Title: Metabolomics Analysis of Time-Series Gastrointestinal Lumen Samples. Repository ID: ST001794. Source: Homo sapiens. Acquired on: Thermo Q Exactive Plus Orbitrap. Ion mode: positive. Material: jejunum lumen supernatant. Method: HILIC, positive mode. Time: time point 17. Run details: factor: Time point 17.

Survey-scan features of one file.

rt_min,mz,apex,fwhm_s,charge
4.86,493.3644,3.3e5,2,-
4.86,481.3647,5.2e5,6,-
4.87,414.2685,2.2e6,5,-
4.87,414.2753,2.2e6,3,-
4.87,494.3598,1.2e6,13,-
4.87,115.0545,1.2e6,4,-
4.87,201.1642,1.0e6,5,-
4.87,147.1171,5.9e5,4,-
4.87,175.1486,5.5e5,4,-
4.87,450.5081,5.3e5,3,-
4.87,95.0857,5.0e5,5,-
4.87,177.1278,4.9e5,4,-
4.87,157.1014,4.8e5,4,-
4.87,163.1120,4.7e5,4,-
4.87,149.1328,4.6e5,2,-
4.87,155.0858,4.6e5,2,-
4.87,433.1512,4.1e5,3,-
4.87,127.0916,2.9e5,5,-
4.88,77.0388,2.3e6,9,-
4.88,417.3104,1.5e6,5,-
4.88,159.1172,7.6e5,4,-
4.88,117.0701,7.5e5,4,-
4.88,450.1557,7.1e5,3,-
4.88,116.8374,6.6e5,5,-
4.88,143.0858,6.5e5,6,-
4.88,881.6268,6.2e5,4,-
4.88,121.1014,4.8e5,4,-
4.88,450.2646,4.6e5,3,-
4.88,110.2927,2.8e5,4,-
4.88,117.0859,2.2e5,3,-
4.89,116.8348,1.0e6,5,-
4.89,79.0543,7.7e5,5,-
4.89,107.0858,7.1e5,5,-
4.89,304.1766,6.1e5,3,-
4.89,110.2946,2.3e5,5,-
4.89,173.1330,2.0e5,3,-
4.89,128.0623,1.3e6,4,-
4.89,131.0858,9.5e5,4,-
4.89,321.2583,8.9e5,3,-
4.89,161.1329,5.8e5,3,-
4.89,141.0702,5.8e5,3,-
4.89,169.1015,2.2e5,4,-
4.90,77.0386,2.1e6,3,-
4.90,103.5752,2.1e6,5,-
4.90,119.0858,1.6e6,5,-
4.90,108.3264,1.4e6,5,-
4.90,93.0701,1.2e6,4,-
4.90,129.0701,9.1e5,5,-
4.90,108.3288,9.1e5,5,-
4.90,133.1014,8.9e5,6,-
4.90,103.8239,8.6e5,5,-
4.90,95.0493,7.2e5,32,-
4.90,103.8260,5.9e5,5,-
4.90,135.1172,4.6e5,2,-
4.90,119.0687,4.4e5,3,-
4.90,158.0816,4.3e5,5,-
4.90,495.3642,2.9e5,7,-
4.90,433.1439,2.6e5,4,-
4.90,109.1014,2.5e5,5,-
4.90,882.6298,2.1e5,5,-
4.91,339.2690,2.6e6,5,1
4.91,145.1015,9.1e5,5,-
4.91,215.1800,2.2e5,4,-
4.91,450.4906,9.6e5,3,-
4.91,103.0544,5.5e5,3,-
4.91,493.3646,4.3e5,2,-
4.93,465.3336,2.3e5,3,-
4.94,60.0447,1.3e6,16,-
4.94,92.0371,4.0e5,3,-
4.94,432.1560,3.6e5,5,-
4.94,209.0549,2.6e5,2,-
4.94,448.3071,2.6e6,5,1
4.94,430.2964,1.6e6,4,1
4.94,506.3309,4.1e5,3,-
4.95,77.0386,1.8e6,3,-
4.95,80.0496,2.4e5,4,-
4.95,217.1550,2.3e5,3,-
4.96,412.2858,2.9e5,2,-
4.96,414.1513,2.7e5,3,-
4.97,432.1498,6.3e5,4,-
4.98,451.4971,5.7e5,3,-
4.98,81.0701,5.2e5,4,-
4.98,142.0781,3.7e5,3,-
4.99,112.8290,1.6e6,5,-
4.99,112.8316,1.0e6,5,-
4.99,452.9708,6.7e5,3,-
4.99,447.6972,5.6e5,4,-
4.99,304.1806,4.4e5,7,-
4.99,157.1016,3.8e5,4,-
4.99,113.0800,2.1e5,4,-
5.00,432.4818,4.3e5,4,-
5.00,169.1016,3.9e5,4,-
5.00,142.1595,3.6e5,4,-
5.01,451.5058,4.0e5,4,-
5.02,308.1865,1.4e6,3,1
5.02,105.0450,3.0e5,1,-
5.02,118.1229,5.2e5,3,-
5.02,226.1809,4.6e5,5,-
5.02,609.3623,3.7e5,2,-
5.02,75.0015,2.1e5,7,-
5.03,225.0699,3.0e5,5,-
5.03,195.1580,2.2e5,4,-
5.04,102.1280,2.2e6,8,-
5.04,208.0626,4.3e5,5,-
5.04,488.2786,3.9e5,5,-
5.04,79.0214,2.1e5,14,-
5.05,144.9825,2.6e6,14,1
5.05,214.0745,4.8e5,81,-
5.05,223.0544,2.8e5,4,-
5.05,209.0550,2.7e5,5,-
5.05,302.1509,2.1e5,5,-
5.06,151.0969,5.2e5,31,-
5.06,116.1436,3.4e5,25,-
5.06,431.3853,2.4e5,2,-
5.06,128.1073,2.6e5,3,-
5.06,214.0712,2.3e5,4,-
5.07,310.2023,6.1e5,4,-
5.07,84.0639,3.6e5,20,-
5.08,456.3329,3.7e5,3,-
5.08,62.5965,3.1e5,4,-
5.09,289.0478,6.7e5,4,-
5.09,291.0458,3.4e5,2,-
5.09,568.4062,2.7e5,5,-
5.09,125.1077,2.5e5,10,-
5.09,561.3658,2.2e5,4,-
5.09,499.3870,2.1e5,3,-
5.09,195.1232,5.9e5,31,-
5.09,111.0920,4.1e5,11,-
5.09,134.0816,2.1e5,3,-
5.10,172.1197,1.7e6,4,-
5.10,228.1228,7.8e5,3,-
5.10,175.1386,7.2e5,4,-
5.10,231.1417,6.5e5,3,-
5.10,116.0790,3.8e5,4,-
5.10,113.1078,3.2e5,3,-
5.10,585.3636,3.0e5,3,-
5.10,113.7312,2.5e5,2,-
5.11,118.0823,1.6e6,4,-
5.11,210.0767,1.3e6,5,1
5.11,135.1019,6.2e5,31,-
5.11,294.0647,2.6e5,4,-
5.12,60.0447,1.5e6,10,-
5.12,84.0810,9.4e5,9,-
5.12,136.0485,6.6e5,5,-
5.12,292.0665,4.1e5,5,-
5.12,139.0673,3.3e5,4,-
5.12,60.0811,2.1e5,3,-
5.12,170.0968,3.1e5,35,-
5.12,139.1233,2.3e5,6,-
5.13,124.0872,5.0e5,10,-
5.13,92.0371,3.9e5,13,-
5.14,104.0708,1.7e6,3,-
5.14,214.0806,1.4e6,37,-
5.14,386.2910,1.1e6,4,1
5.14,80.0496,2.6e5,8,-
5.14,550.3423,2.5e5,3,-
5.14,225.0697,2.5e5,12,-
5.14,388.3067,2.0e5,3,-
5.15,88.1123,1.7e6,9,-
5.15,144.9825,2.4e6,23,-
5.15,621.4236,1.3e6,3,1
5.15,624.4427,7.9e5,2,1
5.15,430.3171,3.2e5,2,-
5.15,138.0917,2.6e5,29,-
5.15,168.1235,2.4e5,13,-
5.16,472.3432,1.7e6,4,1
5.16,384.2754,7.3e5,4,-
5.16,330.2282,6.4e5,4,-
5.16,260.1864,5.5e5,3,-
5.16,512.2686,2.6e5,2,1
5.16,180.1599,2.2e5,14,-
5.16,142.0866,2.1e5,10,-
5.17,490.3539,1.3e6,3,1
5.17,530.3466,4.5e5,3,1
5.17,454.3325,3.9e5,3,1
5.18,566.4205,7.0e5,3,1
5.18,128.0821,5.0e5,2,-
5.18,114.0915,3.5e5,12,-
5.18,214.0710,3.0e5,4,-
5.19,506.3478,3.4e5,3,-
5.19,430.2964,2.7e5,4,-
5.19,385.2789,2.3e5,4,-
5.19,88.1123,1.7e6,6,-
5.19,551.4068,6.3e5,4,1
5.19,523.3753,3.3e5,4,1
5.19,194.1180,2.2e5,5,-
5.20,223.0543,2.3e5,12,-
5.20,481.3646,2.1e5,9,-
5.21,543.3475,1.0e6,4,1
5.21,515.3162,1.0e6,4,1
5.21,520.2716,7.7e5,4,1
5.21,214.0303,4.9e5,4,-
5.21,899.6378,3.6e5,12,-
5.21,103.9558,3.0e5,28,-
5.21,524.3590,2.2e5,2,-
5.22,392.2553,7.0e5,3,1
5.22,699.2858,5.6e5,3,1
5.22,412.2857,3.2e5,4,-
5.22,480.2790,2.1e5,3,-
5.23,74.0966,1.6e6,3,-
5.23,465.3334,1.5e6,4,1
5.23,493.3648,1.4e6,5,1
5.23,100.1123,4.6e5,4,-
5.23,428.3015,3.5e5,3,-
5.24,84.0810,9.8e5,8,-
5.24,102.0916,3.3e5,7,-
5.25,80.0496,2.1e5,8,-
5.26,214.1023,1.2e6,147,-
5.27,165.0914,2.9e5,3,-
5.27,61.0400,5.5e5,24,-
5.29,60.0447,1.3e6,23,-
5.29,84.0810,1.0e6,30,1
5.30,360.2753,6.0e5,3,1
5.30,88.1123,1.9e6,9,1
5.30,473.3078,5.8e5,7,1
5.30,228.1966,4.1e5,29,1
5.30,488.2785,2.6e5,6,-
5.30,72.0810,2.3e5,15,-
5.31,717.5920,1.8e6,3,1
5.31,74.0966,1.8e6,7,-
5.31,508.3763,1.2e6,7,1
5.31,358.2596,6.5e5,3,-
5.33,545.3629,4.3e5,3,1
5.33,517.3315,2.9e5,2,-
5.34,112.1575,9.0e5,4,-
5.34,101.0793,5.7e5,45,-
5.34,104.4003,2.4e5,4,-
5.34,402.2859,2.2e5,2,-
5.34,346.2597,2.1e5,2,-
5.35,114.1607,2.6e5,4,-
5.36,247.1672,6.9e5,47,-
5.36,461.3748,4.4e5,3,-
5.36,438.2990,3.7e5,4,-
5.36,142.0043,2.6e5,20,-
5.36,103.8150,2.5e5,3,-
5.36,114.0916,4.0e5,13,-
5.36,529.2951,3.6e5,3,1
5.37,373.2456,2.0e5,2,-
5.38,304.1779,2.2e5,4,-
5.39,514.3210,1.5e6,3,1
5.39,531.3475,1.2e6,3,1
5.39,478.2996,1.1e6,3,1
5.39,496.3105,6.4e5,3,1
5.39,559.3789,5.6e5,3,1
5.39,536.3033,2.4e5,2,-
5.39,115.1233,2.1e5,8,-
5.40,431.3853,4.6e5,22,-
5.40,472.3046,1.3e6,8,1
5.40,509.3596,4.6e5,3,1
5.40,233.1504,3.4e5,3,-
5.40,488.2786,2.2e5,7,-
5.41,481.3288,5.6e5,3,1
5.41,400.2704,3.2e5,3,1
5.41,464.3018,2.0e5,3,-
5.42,137.0462,5.1e5,3,-
5.42,214.0711,2.9e5,8,-
5.43,551.4071,2.0e6,2,1
5.43,570.3554,6.1e5,2,1
5.43,564.4023,4.7e5,2,1
5.43,525.3549,4.1e5,2,1
5.43,528.3310,3.5e5,2,1
5.43,553.3865,3.2e5,2,-
5.43,494.3599,3.0e5,7,-
5.43,488.3383,2.9e5,2,1
5.43,63.1475,2.2e5,2,-
5.43,590.3239,2.2e5,2,-
5.44,506.3487,1.8e6,2,1
5.44,74.0966,1.7e6,10,-
5.44,272.1864,9.1e5,3,1
5.44,402.2861,5.8e5,2,1
5.44,60.4809,6.3e5,2,-
5.44,566.3232,5.0e5,2,1
5.44,60.4819,2.4e5,2,-
5.44,136.0827,2.3e5,2,-
5.44,602.3948,2.2e5,2,-
5.45,79.0214,2.0e5,10,-
5.46,214.0312,6.3e5,14,1
5.46,116.1436,2.1e5,4,-
5.47,259.1481,3.6e5,23,-
5.47,158.1544,2.9e5,3,-
5.48,510.3568,1.7e6,2,1
5.49,214.1467,6.3e5,10,-
5.49,137.0713,4.2e5,7,-
5.49,260.1613,3.2e5,2,-
5.50,528.3000,3.8e5,2,1
5.50,130.3335,2.0e5,2,-
5.51,184.0739,9.1e5,3,-
5.51,130.0827,7.1e5,2,-
5.51,130.0858,4.6e5,2,-
5.51,125.0001,4.3e5,2,-
5.51,98.9844,3.4e5,2,-
5.51,508.3412,3.4e5,2,-
5.51,332.2439,4.5e5,2,-
5.51,550.3876,3.5e5,3,-
5.52,499.3208,3.8e5,4,-
5.52,339.2691,3.4e5,2,-
5.52,133.1015,2.7e5,2,-
5.52,81.0701,2.6e5,2,-
5.53,545.3634,2.2e6,5,1
5.53,129.3304,2.1e6,3,-
5.53,77.0388,1.8e6,35,-
5.53,116.0686,1.7e6,3,1
5.53,558.3586,1.7e6,2,1
5.53,91.0544,1.4e6,3,-
5.53,129.3335,1.2e6,3,-
5.53,116.0712,1.0e6,3,-
5.53,125.0768,9.4e5,3,-
5.53,105.0701,9.3e5,3,-
5.53,126.0223,9.0e5,3,-
5.53,120.5712,8.8e5,3,-
5.53,338.3426,8.2e5,29,1
5.53,119.0859,7.8e5,3,-
5.53,115.0545,5.9e5,2,-
5.53,129.5812,5.7e5,3,-
5.53,214.0354,5.4e5,5,-
5.53,116.3195,4.9e5,3,-
5.53,120.5740,4.8e5,3,-
5.53,128.0623,4.3e5,2,-
5.53,79.0544,3.9e5,2,-
5.53,129.0702,3.8e5,2,-
5.53,145.1015,3.3e5,2,-
5.53,129.5842,3.3e5,3,-
5.53,95.0857,3.3e5,2,-
5.53,116.3220,3.1e5,3,-
5.53,131.0858,3.1e5,2,-
5.53,93.0701,3.1e5,2,-
5.53,208.0641,2.5e5,3,-
5.53,125.3275,2.5e5,3,-
5.54,125.0738,1.6e6,3,-
5.54,568.3415,1.3e6,2,1
5.54,125.3246,4.2e5,3,-
5.54,107.0858,2.7e5,4,-
5.55,548.3731,5.2e5,2,-
5.55,591.3194,2.5e6,4,1
5.55,593.3351,2.3e6,3,1
5.55,131.0905,9.2e5,2,-
5.55,131.0936,5.2e5,2,-
5.55,515.3160,5.0e5,3,-
5.55,480.2791,4.8e5,2,-
5.55,160.0232,3.7e5,30,-
5.55,131.3415,2.3e5,2,-
5.55,462.2689,2.1e5,3,-
5.56,498.2896,7.7e5,3,-
5.56,547.3599,3.3e5,2,-
5.56,582.4257,2.4e5,1,-
5.57,166.0728,2.2e6,3,-
5.57,741.2783,9.9e5,3,1
5.57,130.5866,8.7e5,2,-
5.57,130.5897,5.2e5,2,-
5.57,84.0639,2.1e5,4,-
5.58,448.3067,1.3e6,3,-
5.58,430.2962,7.9e5,3,1
5.58,580.4100,3.6e5,2,-
5.58,103.9558,2.7e5,4,-
5.58,431.3855,2.5e5,2,-
5.58,130.8375,2.3e5,2,-
5.58,542.3249,7.0e5,2,-
5.58,495.3808,6.2e5,3,-
5.58,127.5866,4.5e5,2,-
5.58,568.4098,3.2e5,2,-
5.58,114.0665,2.8e5,3,-
5.58,127.5896,2.8e5,2,-
5.58,391.2852,2.4e5,6,-
5.59,468.3095,1.5e6,2,-
5.59,171.1495,3.4e5,43,-
5.59,130.0828,2.9e5,2,-
5.59,416.3021,2.7e5,3,-
5.59,180.1599,2.1e5,4,-
5.60,508.3412,1.6e6,2,1
5.60,573.3586,4.3e5,2,-
5.60,578.3940,2.4e5,2,-
5.61,496.1310,1.1e6,3,-
5.61,465.2507,4.7e5,4,-
5.62,496.5477,1.5e6,3,-
5.62,124.3335,1.4e6,2,-
5.62,124.3364,8.9e5,2,-
5.62,478.3324,4.9e5,3,-
5.62,98.9844,4.1e5,3,-
5.62,304.1798,2.5e5,6,-
5.62,124.5843,2.4e5,2,-
5.62,184.0738,9.8e5,3,-
5.62,540.3788,8.9e5,3,1
5.62,125.0001,7.1e5,2,-
5.62,124.0874,6.3e5,5,-
5.62,534.2972,5.8e5,2,-
5.62,86.0966,4.0e5,3,-
5.63,503.3153,5.0e5,2,-
5.63,358.2713,3.0e5,3,-
5.63,436.1976,2.5e5,1,-
5.65,515.3161,7.4e5,3,-
5.65,214.1487,6.0e5,5,-
5.65,123.5789,4.8e5,2,-
5.65,773.3045,3.2e5,4,-
5.65,462.2686,2.8e5,5,-
5.65,552.3787,2.8e5,2,-
5.65,244.1915,2.5e5,1,-
5.66,504.3154,2.3e6,2,1
5.66,63.9289,7.5e5,2,-
5.66,214.0347,5.7e5,5,-
5.66,580.3292,5.1e5,3,1
